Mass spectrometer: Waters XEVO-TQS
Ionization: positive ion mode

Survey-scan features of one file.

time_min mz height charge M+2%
6.30 789.433 1.3e8 - -
6.30 789.369 1.3e8 - -
6.30 789.305 1.3e8 - -
6.30 789.241 1.3e8 - -
6.30 789.177 1.3e8 - -
6.30 832.390 1.3e8 - -
6.30 832.326 1.3e8 - -
6.30 832.262 1.3e8 - -
6.30 832.198 1.3e8 - -
6.30 832.134 1.3e8 - -
6.30 832.069 1.3e8 - -
6.30 832.005 1.3e8 - -
6.30 831.941 1.3e8 - -
6.30 514.019 1.3e8 - -
6.30 557.298 1.3e8 - -
6.30 535.787 1.3e8 - -
6.30 789.818 1.3e8 - -
6.30 557.682 1.3e8 - -
6.30 535.915 1.3e8 - -
6.30 448.010 1.3e8 - -
6.30 425.281 1.3e8 - -
6.30 470.035 1.3e8 - -
6.30 789.882 1.3e8 - -
6.30 425.409 1.3e8 - -
6.30 468.754 1.3e8 - -
6.30 833.798 1.3e8 - -
6.30 534.954 1.3e8 - -
6.30 535.082 1.3e8 - -
6.30 557.170 1.3e8 - -
6.30 470.099 1.3e8 - -
6.30 425.473 1.3e8 - -
6.30 535.851 1.3e8 - -
6.30 557.234 1.3e8 - -
6.30 492.123 1.3e8 - -
6.30 514.083 1.3e8 - -
6.30 490.778 1.3e8 - -
6.30 789.946 1.3e8 - -
6.30 656.914 1.3e8 - -
6.30 790.074 1.3e8 - -
6.30 831.877 1.3e8 - -
6.30 448.074 1.3e8 - -
6.30 656.978 1.3e8 - -
6.30 492.187 1.3e8 - -
6.30 790.010 1.3e8 - -
6.30 535.979 1.2e8 - -
6.30 425.217 1.2e8 - -
6.30 534.890 1.2e8 - -
6.30 701.664 1.2e8 - -
6.30 790.202 1.2e8 - -
6.30 512.802 1.2e8 - -
6.30 579.513 1.2e8 - -
6.30 470.163 1.2e8 - -
6.30 514.147 1.2e8 - -
6.30 657.170 1.2e8 - -
6.30 787.833 1.2e8 - -
6.30 790.138 1.2e8 - -
6.30 557.106 1.2e8 - -
6.30 655.826 1.2e8 - -
6.30 790.266 1.2e8 - -
6.30 536.043 1.2e8 - -
6.30 834.182 1.2e8 - -
6.30 834.246 1.2e8 - -
6.30 833.990 1.1e8 - -
6.30 834.118 1.1e8 - -
6.30 557.874 1.1e8 - -
6.30 579.449 1.1e8 - -
6.30 579.385 1.1e8 - -
6.30 833.862 1.1e8 - -
6.30 834.310 1.1e8 - -
6.30 557.042 1.1e8 - -
6.30 701.728 1.1e8 - -
6.30 425.025 1.1e8 - -
6.61 358.502 1.3e8 - -
6.61 115.622 1.3e8 - -
6.61 115.750 1.3e8 - -
6.61 115.814 1.3e8 - -
6.61 115.878 1.3e8 - -
6.61 115.942 1.3e8 - -
6.61 115.686 1.3e8 - -
6.61 116.006 1.3e8 - -
6.61 116.070 1.3e8 - -
6.61 116.135 1.3e8 - -
6.61 116.199 1.3e8 - -
6.61 116.263 1.3e8 - -
6.61 116.327 1.3e8 - -
6.61 360.807 1.3e8 - -
6.61 360.679 1.3e8 - -
6.61 360.871 1.3e8 - -
6.61 359.206 1.3e8 - -
6.61 359.270 1.3e8 - -
6.61 359.334 1.3e8 - -
6.61 360.935 1.3e8 - -
6.61 361.063 1.3e8 - -
6.61 360.999 1.3e8 - -
6.61 358.694 1.3e8 - -
6.61 358.630 1.3e8 - -
6.61 358.566 1.3e8 - -
6.61 358.886 1.3e8 - -
6.61 358.950 1.3e8 - -
6.61 359.014 1.3e8 - -
6.61 359.078 1.3e8 - -
6.61 359.142 1.3e8 - -
6.61 358.758 1.3e8 - -
6.61 358.822 1.3e8 - -
6.68 360.743 1.3e8 - -
6.68 360.550 1.3e8 - -
6.68 360.486 1.3e8 - -
6.68 360.615 1.3e8 - -
6.68 361.255 1.3e8 - -
6.68 361.191 1.3e8 - -
6.68 361.127 1.3e8 - -
6.71 358.438 1.3e8 - -
6.71 359.398 1.3e8 - -
6.71 361.319 1.3e8 - -
6.78 125.933 1.3e8 - -
6.78 125.997 1.3e8 - -
6.78 126.061 1.3e8 - -
6.78 166.981 1.3e8 - -
6.78 166.917 1.3e8 - -
6.78 166.789 1.3e8 - -
6.78 126.253 1.2e8 - -
6.78 166.661 1.2e8 - -
6.78 166.725 1.2e8 - -
6.78 166.597 1.2e8 - -
6.78 167.173 1.2e8 - -
6.81 126.189 1.3e8 - -
6.81 166.853 1.3e8 - -
6.81 167.045 1.3e8 - -
6.81 167.109 1.2e8 - -
6.85 125.740 1.3e8 - -
6.85 125.869 1.3e8 - -
6.85 125.997 1.3e8 - -
6.85 126.125 1.3e8 - -
6.85 126.061 1.3e8 - -
6.85 144.696 1.3e8 - -
6.85 144.760 1.3e8 - -
6.85 360.486 1.3e8 - -
6.85 144.824 1.3e8 - -
6.85 144.888 1.3e8 - -
6.85 359.398 1.3e8 - -
6.85 144.952 1.3e8 - -
6.85 360.422 1.3e8 - -
6.85 145.016 1.3e8 - -
6.85 145.080 1.3e8 - -
6.85 145.144 1.3e8 - -
6.85 125.676 1.3e8 - -
6.85 125.612 1.3e8 - -
6.85 125.548 1.2e8 - -
6.88 125.805 1.3e8 - -
6.88 144.632 1.3e8 - -
6.92 144.504 1.3e8 - -
6.92 144.568 1.3e8 - -
6.92 145.208 1.3e8 - -
6.92 145.272 1.3e8 - -
6.95 521.574 1.3e8 - -
6.95 521.510 1.3e8 - -
6.95 521.445 1.3e8 - -
6.95 521.381 1.3e8 - -
6.95 521.318 1.3e8 - -
6.95 521.253 1.3e8 - -
6.95 521.189 1.3e8 - -
6.95 521.125 1.3e8 - -
6.95 565.941 1.3e8 - -
6.95 565.749 1.3e8 - -
6.95 565.237 1.3e8 - -
6.95 565.685 1.3e8 - -
6.95 565.621 1.3e8 - -
6.95 565.557 1.3e8 - -
6.95 565.493 1.3e8 - -
6.95 565.429 1.3e8 - -
6.95 565.365 1.3e8 - -
6.95 565.301 1.3e8 - -
6.95 565.173 1.3e8 - -
6.95 543.853 1.3e8 - -
6.95 543.789 1.3e8 - -
6.95 543.725 1.3e8 - -
6.95 543.661 1.3e8 - -
6.95 543.597 1.3e8 - -
6.95 543.533 1.3e8 - -
6.95 543.469 1.3e8 - -
6.95 543.405 1.3e8 - -
6.95 543.341 1.3e8 - -
6.95 543.277 1.3e8 - -
6.95 543.213 1.3e8 - -
6.95 543.149 1.3e8 - -
6.95 543.021 1.3e8 - -
6.95 543.085 1.3e8 - -
6.95 565.109 1.3e8 - -
6.95 587.516 1.3e8 - -
6.95 587.580 1.3e8 - -
6.95 587.644 1.3e8 - -
6.95 587.196 1.3e8 - -
6.95 521.702 1.3e8 - -
6.95 543.917 1.3e8 - -
6.95 521.766 1.3e8 - -
6.95 543.981 1.3e8 - -
6.95 521.894 1.3e8 - -
6.95 520.997 1.3e8 - -
6.95 542.957 1.3e8 - -
6.95 542.893 1.3e8 - -
